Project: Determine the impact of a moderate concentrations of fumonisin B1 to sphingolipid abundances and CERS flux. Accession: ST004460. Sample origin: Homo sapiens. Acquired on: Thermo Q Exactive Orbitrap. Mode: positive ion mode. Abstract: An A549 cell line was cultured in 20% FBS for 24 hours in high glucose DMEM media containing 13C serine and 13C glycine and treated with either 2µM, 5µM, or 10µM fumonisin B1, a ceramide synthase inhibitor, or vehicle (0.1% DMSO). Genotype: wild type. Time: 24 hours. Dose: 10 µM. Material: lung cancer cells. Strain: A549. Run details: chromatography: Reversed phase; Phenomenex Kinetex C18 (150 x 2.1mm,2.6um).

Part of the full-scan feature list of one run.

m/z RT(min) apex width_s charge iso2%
758.287 10.38 1.4e6 4 1 5
710.616 10.38 1.4e5 4 - -
794.431 10.38 1.2e5 5 - -
786.447 10.39 8.5e5 4 2 -
797.438 10.39 8.5e5 5 2 -
777.442 10.39 5.4e5 4 2 -
1549.905 10.39 3.7e5 5 1 69
878.577 10.39 2.8e5 7 - -
713.613 10.39 2.6e5 4 1 -
793.325 10.39 2.6e5 5 1 -
760.558 10.39 2.5e5 4 1 -
798.280 10.39 2.0e5 5 1 -
776.299 10.39 1.5e5 4 - -
880.584 10.39 1.5e5 9 - -
659.559 10.39 1.5e5 17 1 -
1003.325 10.39 1.4e5 4 - -
1571.888 10.40 9.8e5 5 1 43
1184.773 10.40 6.5e5 5 1 33
1566.933 10.40 5.7e5 5 1 39
339.290 10.40 5.6e5 10 1 -
734.498 10.40 4.4e5 9 - -
366.140 10.40 4.1e5 4 - -
551.560 10.40 3.8e5 4 1 -
808.429 10.40 3.4e5 4 2 -
1166.762 10.40 3.3e5 4 1 32
783.969 10.40 3.3e5 5 2 -
840.566 10.40 2.4e5 5 - -
694.429 10.40 2.3e5 4 2 -
611.504 10.40 1.7e5 5 - -
354.373 10.40 1.7e5 5 - -
1078.745 10.40 1.6e5 4 1 -
863.564 10.40 1.4e5 13 - -
805.423 10.40 1.3e5 4 2 -
738.511 10.41 7.3e5 9 - -
766.451 10.41 2.4e5 4 2 -
866.501 10.41 2.0e5 9 - -
875.666 10.41 1.8e5 5 1 -
463.378 10.41 1.7e5 6 - -
1258.809 10.41 1.7e5 4 1 -
926.576 10.41 1.4e5 7 1 85
